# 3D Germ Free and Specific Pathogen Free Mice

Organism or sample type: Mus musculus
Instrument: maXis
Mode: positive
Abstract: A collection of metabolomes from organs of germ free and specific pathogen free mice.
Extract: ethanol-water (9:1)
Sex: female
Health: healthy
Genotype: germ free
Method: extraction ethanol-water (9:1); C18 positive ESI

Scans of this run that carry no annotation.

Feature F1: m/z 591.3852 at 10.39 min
{"peak_mz": [155.1849,170.0527,177.0927,193.0542,211.0629,212.0729,216.9327,217.0820,227.1090,250.1413,284.7709,309.3242,310.3098,363.1864,367.0238,419.2386,420.2511,421.2450,475.3014,479.2594,480.2771,506.4383,531.3613,532.3594,533.4213,588.5380,589.3522,591.3894],
 "rel": [1250,1138,1194,1119,10000,1324,1194,1119,1306,1268,1306,2108,5879,1157,1250,4087,1250,1288,1119,2781,1176,1119,4570,1138,1940,1194,1511,7090]}

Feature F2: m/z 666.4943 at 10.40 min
{"peak_mz": [156.1521,189.0968,233.1094,244.1318,250.1473,251.0994,257.0801,258.2991,262.1435,288.1231,290.1406,308.1490,308.1939,309.1496,326.1585,333.1106,364.2084,379.2030,382.2205,394.2288,439.2480,496.2902,552.3297,556.3778,558.3768,606.4049,608.4078,663.4520],
 "rel": [1165,1068,1068,1666,1230,1990,1294,1133,4336,1181,4854,10000,1586,1489,1942,1246,1925,1116,1311,1133,1133,1181,1392,1505,1084,1165,1407,1100]}

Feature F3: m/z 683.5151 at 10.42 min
{"peak_mz": [107.0952,159.1320,216.1417,217.1260,244.1343,251.0940,262.1441,280.1574,288.1225,290.1358,291.1438,306.1369,308.1508,309.1523,322.1981,400.2489,402.1833,495.2557,512.3615,514.3183,515.3115,519.3613,520.3669,551.3207,552.3177,574.3343,626.4343,626.5826],
 "rel": [1127,964,1173,1371,1974,1278,3938,1765,2032,1788,1057,999,10000,2428,1708,1022,1150,1951,1138,1324,1138,3855,2451,1011,1196,1927,2068,952]}

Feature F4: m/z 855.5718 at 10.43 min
{"peak_mz": [140.0736,161.0636,206.1384,233.1732,247.1511,260.1714,261.1824,315.1576,360.1369,377.1736,387.2308,388.1976,391.8014,394.7461,415.2320,418.1942,489.2897,503.3374,507.3560,535.2940,688.4767,691.4186,692.4382,739.4873,752.0489,851.5336,852.5482,855.5676],
 "rel": [1315,1266,1365,1464,1663,1638,1290,1290,1389,1737,2158,1415,1564,1464,2507,1365,2903,1663,1663,1538,2681,1415,1389,1315,1365,1910,2134,10000]}

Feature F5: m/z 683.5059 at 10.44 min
{"peak_mz": [107.0970,115.0815,218.1561,227.1326,228.0924,229.1445,244.1354,275.1882,288.1188,290.1402,303.1656,308.1488,309.1576,335.2322,339.2111,364.2137,382.2169,429.2766,490.5183,494.3666,516.3296,519.3645,521.3701,551.3266,574.3417,626.4410,665.4525,680.4980],
 "rel": [993,1143,980,952,1157,993,2258,939,1864,1442,1442,10000,1102,1034,912,1619,1456,993,952,1129,1415,6016,1279,1619,1647,1523,980,925]}

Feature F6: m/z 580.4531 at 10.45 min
{"peak_mz": [77.0632,93.0788,132.9924,149.0608,149.1069,151.0819,161.0860,165.1309,169.1102,175.9743,190.1243,190.1860,192.1425,193.1470,218.1240,220.0974,225.0826,236.1206,254.1305,263.1129,264.1229,265.1296,282.1314,457.2933,466.2963,469.2473,533.3630,577.3660],
 "rel": [1140,1199,1080,1080,1080,1218,1395,1847,1100,1454,4636,1257,2732,1296,3145,1532,1650,1670,1238,1631,10000,2318,1670,1257,1296,1335,1140,1120]}

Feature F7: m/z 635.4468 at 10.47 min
{"peak_mz": [96.0455,177.1311,197.0925,211.0990,231.0951,234.1694,282.3202,293.1944,338.1976,380.3179,399.2922,401.6591,406.2857,409.1814,421.2420,453.2680,461.3746,503.3019,504.2924,505.3018,521.3044,522.3090,523.3140,524.3185,582.1906,631.4022,633.4308,635.4467],
 "rel": [1032,961,1353,961,1032,978,1246,978,1282,997,1210,1103,978,1388,1691,978,1068,978,1068,1459,2384,1743,2402,1797,1014,1014,7314,10000]}

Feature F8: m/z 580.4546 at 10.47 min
{"peak_mz": [107.0559,147.0533,150.0940,161.0632,163.1155,166.1276,188.1083,190.1277,192.1412,193.1429,221.1052,225.0732,234.1182,236.1293,238.1025,238.1466,262.1069,264.1233,265.1265,266.1322,282.1231,297.1148,300.2996,326.7912,352.1757,469.2473,544.2941,577.3901],
 "rel": [1276,1052,1190,1069,1172,1207,1810,2173,2103,1086,1172,1293,1000,1466,1000,1207,3430,10000,2190,1000,1052,1017,1035,1000,1069,1069,1035,1500]}

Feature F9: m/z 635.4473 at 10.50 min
{"peak_mz": [144.0725,191.0065,225.0911,262.8712,268.3076,295.1482,297.0567,302.3079,306.1738,362.1952,391.0927,409.1888,411.2022,420.2635,497.2952,503.3333,505.3119,517.4071,521.3078,523.3181,524.3235,559.3159,572.4188,632.4349,632.6668,633.2807,633.4332,635.4471],
 "rel": [570,412,457,465,480,412,750,397,457,457,397,1484,405,480,412,442,877,405,1312,1807,630,562,682,427,435,495,4685,10000]}

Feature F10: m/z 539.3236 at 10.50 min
{"peak_mz": [89.1010,89.9869,193.0863,253.0638,256.2717,266.9965,282.2878,283.2639,285.8449,289.0060,299.3074,327.3450,347.1208,366.1732,384.2084,389.1649,408.2998,411.1768,441.2242,442.2241,497.2784,498.2807,499.2733,503.4403,521.5527,536.3928,536.5954,539.3176],
 "rel": [1016,1088,998,980,1266,1141,1426,1123,980,1177,1854,963,1034,1016,1711,1158,1212,1123,2603,1105,10000,3298,2389,980,1105,998,1105,2639]}

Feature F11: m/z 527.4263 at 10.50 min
{"peak_mz": [95.0915,111.1290,113.1073,138.1486,146.9209,149.1361,165.0916,183.0663,189.0173,190.9049,190.9928,240.1571,240.2433,242.8477,243.1370,249.2238,345.3416,373.1456,381.1869,387.1558,390.1812,427.2568,500.3542,509.3817,525.3021,525.3576,525.8649,527.4247],
 "rel": [652,733,580,631,509,458,417,438,652,591,489,652,652,580,540,611,428,468,468,611,428,438,428,458,519,580,611,10000]}

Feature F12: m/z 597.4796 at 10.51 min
{"peak_mz": [121.0750,132.8503,163.1157,165.1376,190.1275,191.9951,192.1414,218.1196,220.1102,221.0417,236.1307,246.1156,262.1050,264.1231,265.1245,310.3094,311.3112,317.2000,318.7135,320.1026,338.1923,358.1500,444.3279,488.2976,489.2968,594.3211,595.3842,595.4523],
 "rel": [884,748,1168,726,1111,737,2245,1122,805,1224,1962,828,1179,10000,3074,1077,2109,793,964,692,726,1179,692,2404,884,862,714,3799]}

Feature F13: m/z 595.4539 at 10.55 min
{"peak_mz": [107.0563,132.9974,133.1166,157.0902,166.9439,178.1278,189.0479,192.1379,218.1174,234.1185,236.1291,241.1230,262.1163,264.1248,277.1910,306.1330,309.3568,310.3120,327.3435,342.8095,425.3045,448.1674,457.2948,458.8179,463.2483,468.0138,593.4316,595.4501],
 "rel": [851,952,895,793,765,779,793,952,808,895,1169,793,995,1299,793,866,1140,2092,1443,823,952,793,823,866,823,823,1183,10000]}

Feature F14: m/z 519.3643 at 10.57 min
{"peak_mz": [80.9569,108.8446,123.1223,181.9497,189.1667,233.1158,235.1780,245.1647,263.0460,278.1449,295.1139,295.1420,296.1469,305.1737,323.1908,329.0348,332.3423,380.2570,407.2412,408.2437,409.2735,428.2035,489.3273,516.3522,517.3287,517.3845,517.4462,519.3656],
 "rel": [667,710,1475,667,603,1022,710,657,614,732,689,797,689,646,624,689,603,624,3735,699,775,614,635,667,1152,1205,861,10000]}

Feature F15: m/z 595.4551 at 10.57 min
{"peak_mz": [87.0531,141.1674,147.1213,148.1090,202.9064,206.0900,227.0434,251.1203,262.1054,263.0653,263.1201,281.1399,304.1186,309.3725,310.3137,310.3402,312.3105,313.1933,328.9122,338.2060,366.2706,425.2469,429.3066,526.9932,551.4238,593.3394,593.4272,595.4532],
 "rel": [1340,1023,1005,1111,1005,952,917,1005,1781,1340,1005,1041,1376,1288,1447,1340,2363,2487,934,970,917,1041,1023,1041,1076,1164,1340,10000]}

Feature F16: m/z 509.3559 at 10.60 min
{"peak_mz": [96.0629,109.1055,112.1283,132.9898,133.1044,136.0814,184.8885,193.1245,201.1846,233.1874,245.0794,254.2440,256.2670,265.1023,274.3013,280.1428,283.8313,309.2171,315.1880,319.3021,341.1006,369.3338,388.6583,396.9553,397.2330,445.7737,473.4239,509.3553],
 "rel": [1148,1127,1190,1107,1002,1086,1482,1670,1232,1337,1107,1169,1023,981,1107,981,1127,1252,1064,1107,1378,1190,1273,960,960,2380,1587,10000]}

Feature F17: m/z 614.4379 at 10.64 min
{"peak_mz": [83.0953,107.0951,117.9634,155.0710,165.0944,169.1570,177.0996,221.0393,239.0651,249.1582,253.1115,257.0609,267.0877,286.0268,318.9624,350.0011,351.2443,359.2922,390.1888,405.2533,445.3515,502.3119,503.3167,507.3244,577.0374,611.3817,612.3992,614.4384],
 "rel": [1238,1351,1370,938,975,957,1107,1088,1163,1050,1013,1088,1238,1182,975,1257,1013,975,1464,1013,957,2101,2064,1032,1032,1219,1107,10000]}

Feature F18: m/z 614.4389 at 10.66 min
{"peak_mz": [87.0550,99.1244,104.0280,125.0641,140.9061,142.9466,160.0387,219.0313,221.0511,221.0896,239.0592,343.2475,363.1804,365.2403,372.1527,390.1924,391.0741,391.1936,397.1711,443.3533,446.2755,495.3700,502.3108,503.3149,611.3904,611.4592,612.3956,614.4357],
 "rel": [1499,1242,1199,1285,1392,1199,1263,1178,2078,1306,1434,1414,1477,1349,1285,1285,1328,2056,1606,1263,1263,1371,6724,2034,1392,1649,1434,10000]}

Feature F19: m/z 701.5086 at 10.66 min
{"peak_mz": [117.1038,117.1318,148.1236,170.0918,201.1716,262.1054,333.2054,335.2162,338.2133,351.1330,355.1375,373.2195,375.1844,376.1824,393.3653,461.3392,488.4131,520.3971,589.3747,590.3909,617.4412,633.4453,674.9524,698.2977,698.8126,699.3453,699.4782,701.5070],
 "rel": [746,991,820,796,833,746,710,1885,820,759,734,857,1346,857,746,820,783,746,2007,771,759,710,857,710,759,820,1836,10000]}

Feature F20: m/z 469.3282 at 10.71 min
{"peak_mz": [133.0936,140.0713,158.9742,161.1419,175.0820,205.1206,209.0742,222.9733,235.1048,237.1177,242.9846,258.9738,267.1660,298.1068,302.8238,304.0843,308.1325,313.2550,318.9202,329.1686,332.2171,421.1494,425.2838,427.2784,427.3647,441.3632,466.4152,469.3303],
 "rel": [10000,6001,8501,9126,8252,5498,6875,6377,6377,5874,6123,6377,7627,5874,5752,5498,6626,8501,7749,7749,7251,7749,7876,6626,9248,5752,6748,7627]}

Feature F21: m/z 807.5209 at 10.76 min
{"peak_mz": [87.0567,89.9229,106.9697,107.9732,147.0554,164.0209,184.0737,220.8646,226.9502,257.1215,265.1227,305.1455,311.1183,312.1122,313.3637,387.1758,423.2359,435.2781,446.1362,469.1747,469.3188,635.4595,681.5364,727.4706,740.6062,802.7837,805.5208,807.5245],
 "rel": [1600,1516,1411,1263,1327,1284,1284,1242,1242,1179,1516,1432,2000,1284,1242,1200,1284,1368,1221,1516,1263,1368,1368,1348,1284,1221,3306,10000]}

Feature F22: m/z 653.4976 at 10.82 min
{"peak_mz": [134.0150,165.1000,174.0318,180.0913,198.0854,218.0708,221.9598,267.0886,273.1620,283.3077,309.2787,333.8957,347.2964,372.0613,421.0319,421.1012,439.3618,463.3730,483.3924,488.4052,538.3398,586.3882,595.5262,619.3207,637.4536,651.2643,651.4766,653.4969],
 "rel": [1444,1133,1689,1422,1466,1400,2000,1444,1489,1888,1311,1200,1133,1378,1200,1333,1133,1133,1333,1422,1178,1400,1111,1355,1400,1133,1622,10000]}

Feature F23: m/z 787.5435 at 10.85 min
{"peak_mz": [87.0494,124.0924,145.0910,163.1161,184.0775,189.0997,200.1241,280.8432,297.1842,306.2093,323.1728,324.1455,337.0954,361.1715,448.9796,559.5059,593.4107,593.4457,620.4211,704.4886,705.5415,727.5090,728.5223,729.5197,732.8052,771.1397,785.4975,787.5414],
 "rel": [867,698,914,674,2971,734,794,674,746,626,818,878,686,662,782,1011,1348,626,638,626,2202,1805,1396,987,698,698,1685,10000]}

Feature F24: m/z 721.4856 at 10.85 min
{"peak_mz": [140.9808,158.1257,175.0754,193.1116,200.1237,203.1385,219.0724,232.0728,265.0712,265.0971,267.0884,285.0962,312.1512,335.2513,351.0733,365.2326,383.0024,391.2745,420.7007,551.3536,552.3271,607.3271,607.3615,611.6999,655.9435,659.4486,719.4684,721.4824],
 "rel": [1020,1003,1003,1070,1070,1121,1221,1070,1522,1020,1857,3010,1053,1121,1187,953,1020,1020,1522,953,1003,1003,1003,1104,1104,1104,4397,10000]}

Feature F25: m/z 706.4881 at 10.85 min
{"peak_mz": [53.9872,87.0494,99.0908,182.0891,227.2038,237.1207,242.1022,242.2910,271.1872,295.1829,312.1442,329.1861,335.2153,400.2273,429.3270,459.2255,512.3465,541.4101,594.4081,607.3898,646.4645,647.4717,702.4692,703.5128,703.5622,704.4795,704.6047,706.4844],
 "rel": [1149,1346,1465,1387,1366,1584,1901,1109,1208,2040,1208,1129,1960,1445,1188,1248,2079,1149,1346,1544,2534,1544,1168,1208,1604,1565,1109,10000]}

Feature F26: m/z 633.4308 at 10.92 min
{"peak_mz": [45.0461,107.9771,117.1013,153.0944,171.1949,184.8924,200.8581,214.9519,266.2726,282.3269,282.8348,284.8173,302.9648,313.3281,325.1905,331.1519,362.7665,409.1848,433.0657,445.3676,465.3927,505.3345,521.3002,522.3043,550.9929,589.4606,631.4014,633.4287],
 "rel": [948,776,776,665,764,776,739,788,702,776,801,751,665,850,640,665,825,1232,640,652,665,714,5801,887,726,1256,1096,10000]}

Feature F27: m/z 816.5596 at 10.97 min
{"peak_mz": [117.0975,146.0938,200.1254,204.1316,229.1511,264.9971,266.9845,287.1581,293.1714,338.1578,345.1620,360.1414,362.1591,363.1732,391.2807,408.3094,417.2568,524.3503,587.5389,633.6395,707.3840,757.5380,759.4825,764.1847,804.0931,814.5387,815.0415,816.5561],
 "rel": [724,691,1572,769,1115,658,658,825,1093,1014,814,1293,680,803,669,691,736,691,892,658,747,1126,680,691,724,3167,2998,10000]}

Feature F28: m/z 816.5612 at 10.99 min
{"peak_mz": [71.8794,107.9716,117.0934,203.1279,257.9775,264.1763,265.1092,284.1183,286.8354,293.1741,316.2112,322.1597,468.7291,469.3232,506.9460,534.3444,551.6215,633.5849,707.4803,709.4751,754.5197,757.5551,761.5248,792.0727,813.5826,814.5414,815.0405,816.5609],
 "rel": [981,698,662,768,674,733,945,922,698,1300,1064,745,733,674,898,685,792,1028,674,733,756,745,934,733,958,3923,2720,10000]}

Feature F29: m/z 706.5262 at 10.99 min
{"peak_mz": [80.9625,82.9544,139.0831,157.0881,158.9747,246.1468,262.1436,266.1249,280.1562,283.1876,306.1338,355.2359,430.0083,446.2448,457.0494,482.2777,482.5061,594.4006,595.4105,595.5414,647.4962,688.5112,701.5024,702.5122,703.5127,704.4905,704.5739,706.5308],
 "rel": [993,1061,1061,1061,1077,1077,1313,1212,1027,1262,2827,1044,1061,1414,1077,1431,1195,3467,1768,1296,1666,1161,1128,1802,3804,1128,3081,10000]}

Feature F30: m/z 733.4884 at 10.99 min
{"peak_mz": [99.0862,115.0867,117.0985,157.1283,158.9697,173.1207,177.1162,184.0819,186.1353,206.1382,215.1542,229.1244,237.1031,256.0909,262.1696,273.2214,299.0110,316.2042,338.9275,399.2509,469.2414,521.3425,571.2811,589.4882,590.6712,730.5220,731.5184,733.4871],
 "rel": [2681,1449,1425,3044,1570,1715,1691,1473,1619,2440,1643,1570,2512,1619,1740,1691,1425,1401,1522,1401,1594,1401,1666,1473,1545,3044,3044,10000]}

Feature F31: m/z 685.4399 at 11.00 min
{"peak_mz": [87.0524,155.1237,161.0213,200.1258,206.1449,226.9482,237.8168,242.2825,267.1766,273.6980,277.1818,283.1140,297.1303,312.1027,316.2148,316.7169,341.1929,353.8585,389.2612,417.2540,438.2870,473.2805,496.3143,515.1426,533.3307,603.4422,676.8096,685.4377],
 "rel": [3105,3843,3420,4790,3210,2896,3789,3052,3157,3738,4053,3105,3052,2947,2791,3525,2791,3157,3210,3052,2947,3000,3315,3105,3052,3420,2947,10000]}

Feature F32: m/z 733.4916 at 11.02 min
{"peak_mz": [157.1273,159.1454,184.0829,203.1310,206.1432,215.1681,220.0661,229.1398,230.9759,257.1027,267.1737,299.7302,364.1827,371.2383,376.2303,390.0818,398.9615,426.8366,487.3219,503.9970,563.0068,565.0889,613.0112,675.5700,729.5161,730.5278,731.5167,733.4900],
 "rel": [2969,1876,1378,2944,1948,2137,1426,1592,1449,1472,1401,1472,1567,1758,1733,1449,1592,1567,1401,1354,1449,1615,1472,1497,1639,7769,5820,10000]}

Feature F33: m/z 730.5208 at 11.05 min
{"peak_mz": [108.0870,115.0822,117.0996,157.1251,163.1518,176.0724,203.1727,237.0786,244.1326,251.0921,255.1274,262.1539,279.0915,280.0878,295.1875,331.2454,339.2818,379.2287,460.7147,483.2694,545.4700,616.3820,618.3884,686.4355,727.9758,728.0533,728.5009,730.5190],
 "rel": [703,876,670,1373,670,897,768,638,670,724,941,724,822,659,670,670,1038,714,670,778,833,995,1838,670,659,692,2617,10000]}

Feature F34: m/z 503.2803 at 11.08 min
{"peak_mz": [90.9853,107.9711,109.1163,138.9138,146.0165,170.9611,172.0362,183.0692,188.1522,234.2306,284.0500,329.2290,333.1831,337.0549,339.1530,343.1181,399.2383,422.3899,435.3072,436.3488,457.2693,458.2679,458.3147,459.2889,483.0543,501.3795,501.4244,503.2816],
 "rel": [1042,1438,1500,1229,1188,979,1312,1250,1063,979,1125,1188,1083,1166,1021,1354,1417,1125,1021,1333,3813,1687,1417,1083,1438,2708,1666,10000]}

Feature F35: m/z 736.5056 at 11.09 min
{"peak_mz": [90.9855,193.0841,195.1028,235.1141,237.8132,279.1339,280.0945,320.1519,322.2116,324.1744,370.7507,376.2365,401.0433,467.3218,553.3925,563.3633,623.3818,623.3953,628.0273,675.4730,677.4741,725.0346,732.5374,733.4852,733.9841,734.5111,734.6263,736.5063],
 "rel": [1554,1788,4198,1606,1606,1736,1866,1580,2564,1917,1840,1891,1606,1606,1866,1736,1658,2307,1788,2228,1891,1891,2047,8861,3213,9792,2255,10000]}

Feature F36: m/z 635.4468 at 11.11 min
{"peak_mz": [153.0898,174.8373,252.9946,265.1778,280.1339,304.2331,327.0039,335.3092,353.1217,409.1801,441.2876,449.2531,465.2417,483.5352,510.5713,521.3083,521.3600,521.4174,522.3128,523.3210,524.3255,563.3294,588.4728,596.4586,631.4883,633.4321,633.6031,635.4476],
 "rel": [628,672,639,683,694,705,628,793,661,1608,694,749,694,672,1057,5439,705,782,2004,4912,1068,727,650,661,650,10000,881,9902]}

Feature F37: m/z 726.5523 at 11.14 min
{"peak_mz": [158.9768,211.0632,211.1055,228.0867,237.0903,239.1011,255.0829,274.1490,290.1370,308.1472,334.1350,335.8814,336.1409,340.2101,378.2906,392.2033,454.8792,466.3510,505.2498,554.4036,555.4070,562.3351,618.4014,666.5265,679.5102,685.4357,686.4385,686.6538],
 "rel": [3916,5723,3796,4939,3977,4458,3796,4397,4097,4639,3916,3977,6084,7046,3735,8013,4639,3916,3796,5542,5122,3916,4758,5239,5122,6626,10000,3855]}

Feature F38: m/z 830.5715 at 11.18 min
{"peak_mz": [87.0520,102.0703,175.1310,189.0796,196.8605,200.1260,203.1222,279.2019,295.1150,306.1590,321.0840,334.1638,369.2419,408.2544,475.2939,478.8281,479.2284,516.8541,528.3053,658.4422,663.4505,705.4719,737.2584,744.5576,770.5223,828.5533,828.6975,830.5696],
 "rel": [1120,962,978,915,915,820,883,1104,867,994,836,2272,994,851,820,978,1010,1057,867,978,1183,1057,883,994,1246,3865,994,10000]}

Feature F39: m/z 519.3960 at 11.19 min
{"peak_mz": [111.1223,151.1548,157.0868,232.1352,237.1776,239.1286,242.9368,249.1571,260.8247,271.2414,275.2666,277.1828,292.2006,293.1324,315.1596,349.1077,353.1230,377.2760,436.9950,456.9605,471.2850,471.4361,516.2532,516.3582,517.3545,517.4011,517.4652,519.3947],
 "rel": [861,989,1180,765,877,861,781,829,845,845,909,925,861,941,750,861,814,765,1037,893,909,734,765,1037,1356,973,814,10000]}

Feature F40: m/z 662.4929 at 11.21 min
{"peak_mz": [107.9791,109.1222,117.0968,137.0618,195.0715,225.0371,232.1446,243.1633,265.1155,272.9763,314.8495,329.1668,329.2137,334.2316,353.2953,415.3059,420.2303,420.3042,421.2904,478.3147,493.2951,495.2692,550.3621,551.4058,552.3694,609.8503,622.4176,662.4927],
 "rel": [1089,1227,1058,905,1074,844,905,828,813,828,1135,813,889,859,844,874,951,1320,1104,828,828,936,2930,1442,1043,936,889,10000]}

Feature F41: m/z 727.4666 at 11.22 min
{"peak_mz": [87.0541,88.0589,117.0990,157.1282,180.0208,200.1219,219.1304,235.1587,255.0880,273.2227,275.1483,279.0893,294.1320,312.1434,336.1277,337.1781,381.2290,417.2486,424.3683,512.3783,558.9953,571.3578,620.2919,674.1338,685.4294,686.4368,722.5176,727.4612],
 "rel": [6929,2871,2722,3416,3564,3218,3367,2920,3516,3613,2871,3665,10000,2773,2971,2920,3069,2773,2871,3267,2773,3020,3318,2971,2920,5840,3020,5049]}

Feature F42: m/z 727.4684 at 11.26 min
{"peak_mz": [87.0511,120.0623,134.0996,177.1259,206.1438,222.0359,233.9099,235.8242,237.0805,239.0912,279.1895,283.0022,294.1367,312.1401,312.9062,313.1524,322.8685,369.2317,393.2147,459.2937,491.0691,539.0574,556.9023,685.4269,723.4118,725.5067,725.5644,727.4583],
 "rel": [2167,2300,2267,2467,2267,2000,1967,2000,3833,1934,2300,2300,6201,2300,2067,1934,1934,2333,1967,2167,2000,2067,2167,10000,2100,2167,3032,3132]}

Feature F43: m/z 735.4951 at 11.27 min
{"peak_mz": [118.0969,131.0394,195.0991,200.9563,221.0768,237.0874,239.0931,240.0930,257.0986,290.1418,293.2210,297.0903,339.2067,393.2884,405.3519,532.3156,548.3957,569.3302,599.3459,674.4584,728.3905,731.5292,731.5969,732.5377,733.4743,733.4886,733.5701,735.4911],
 "rel": [1008,992,992,975,1074,1074,5869,2413,1521,1141,975,1058,959,1240,1372,975,992,1058,1008,1141,1141,975,1025,1818,2050,1174,1256,10000]}

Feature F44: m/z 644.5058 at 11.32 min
{"peak_mz": [105.0848,121.0643,128.0874,140.9079,142.8205,149.0644,153.0554,167.0746,193.0531,195.0684,207.0719,211.0683,213.0775,214.0827,218.1172,230.0754,242.2784,302.8063,391.2838,421.2323,423.1958,424.2264,438.2196,451.3665,532.3545,535.3213,536.3369,575.7252],
 "rel": [750,560,533,578,569,984,587,551,1048,1283,614,1273,10000,1743,542,533,677,614,623,596,813,605,560,569,551,1437,578,551]}

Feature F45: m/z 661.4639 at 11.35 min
{"peak_mz": [80.9568,117.1014,133.0911,148.9882,149.0659,190.0437,198.0875,223.1006,231.0924,249.1801,259.1718,277.1789,288.1553,290.1327,314.2052,334.2344,335.2180,477.3143,478.3065,549.3375,551.3482,578.6475,580.9642,647.5894,659.0315,659.5154,659.5335,661.4647],
 "rel": [1450,1500,1425,1350,1775,1350,2649,1575,1375,1400,1475,1500,1400,1675,1949,1450,1675,4700,2125,1575,2325,1425,1350,1625,1550,1475,2075,10000]}

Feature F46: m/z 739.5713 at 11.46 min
{"peak_mz": [87.0512,90.9867,117.0987,132.9643,186.1308,188.0803,221.1501,244.9887,251.0924,255.2207,262.1423,269.1027,280.1552,288.1234,291.1376,308.1480,309.1486,326.1542,327.1566,352.8462,406.1400,438.2975,455.1727,525.8448,630.3961,631.3947,682.4946,736.4497],
 "rel": [2656,1584,1678,1469,1422,1492,1515,1422,2773,1584,2517,2145,3660,1981,1655,10000,2820,1865,1445,1655,1515,2098,1584,1515,2098,1492,1794,2681]}

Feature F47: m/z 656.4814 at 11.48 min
{"peak_mz": [122.9365,154.0276,158.9674,165.1040,193.0930,195.0686,218.9214,226.9629,248.1323,264.1290,266.9049,283.2723,285.0080,302.0860,307.2453,353.7959,371.2540,397.2643,401.2362,417.1103,432.2253,435.2393,538.2946,545.3602,546.3712,654.4116,654.4547,656.4805],
 "rel": [1372,1305,1460,1460,1504,1261,2035,1151,1615,1217,1571,1172,1261,1327,1527,1261,1305,1239,1239,1194,1482,1151,1194,2257,1217,1261,1305,10000]}

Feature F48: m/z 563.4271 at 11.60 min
{"peak_mz": [90.9835,139.1530,170.9717,225.1125,238.9546,263.1716,277.1908,282.2827,283.2817,287.0229,310.3074,310.3346,327.3402,371.2480,394.8687,449.2070,451.3015,451.3836,452.3051,452.7868,515.3194,560.3876,560.5098,561.2556,561.3245,561.4345,561.5268,563.4280],
 "rel": [1509,1122,1219,1102,1393,1141,1025,2438,1160,1393,1393,1064,1083,1006,1025,1238,1760,1044,1566,1315,1683,1160,1644,1025,5435,1083,2089,10000]}

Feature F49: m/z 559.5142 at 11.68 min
{"peak_mz": [89.0633,162.0458,169.0530,181.1159,184.9777,187.0707,205.0431,216.9495,243.0547,258.9215,267.1193,322.0074,326.1549,336.9370,348.9891,354.9522,362.2360,369.9377,410.0360,442.0254,449.1250,449.2960,451.2761,469.3110,515.3196,536.8659,557.4821,559.5144],
 "rel": [3496,3013,3916,3616,3375,3976,3073,2711,3254,2832,3194,3254,3073,3134,3856,2892,3375,2832,2832,2651,3073,3677,2953,2711,6147,4037,2892,10000]}

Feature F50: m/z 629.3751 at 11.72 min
{"peak_mz": [107.9739,138.8327,158.9701,189.1117,194.9956,206.8976,242.8961,244.9451,249.1693,257.0754,331.0046,333.1382,337.0791,345.2484,357.1463,367.1709,371.2451,431.7176,432.2505,569.5448,570.5510,583.0016,585.5016,586.4240,621.4172,625.9049,627.3082,629.3718],
 "rel": [1117,842,1392,1014,997,1495,859,997,876,1014,928,1031,894,911,859,980,1323,911,1203,1306,928,962,1014,876,1100,842,1203,10000]}

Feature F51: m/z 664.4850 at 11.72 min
{"peak_mz": [87.0518,117.0989,200.1224,203.1248,210.0854,216.9254,229.1461,284.9639,295.1709,304.9844,307.1370,309.2832,310.0423,315.0113,320.1905,340.9698,355.9865,371.1659,399.0771,410.8617,456.0990,484.8724,571.2635,579.7902,643.7550,661.4660,662.4706,664.4843],
 "rel": [1753,1259,1528,1483,1259,1168,1438,1640,1662,1325,1236,1236,1190,1259,1348,1371,1325,1371,1214,1416,1236,1325,1662,1236,1214,8563,7976,10000]}
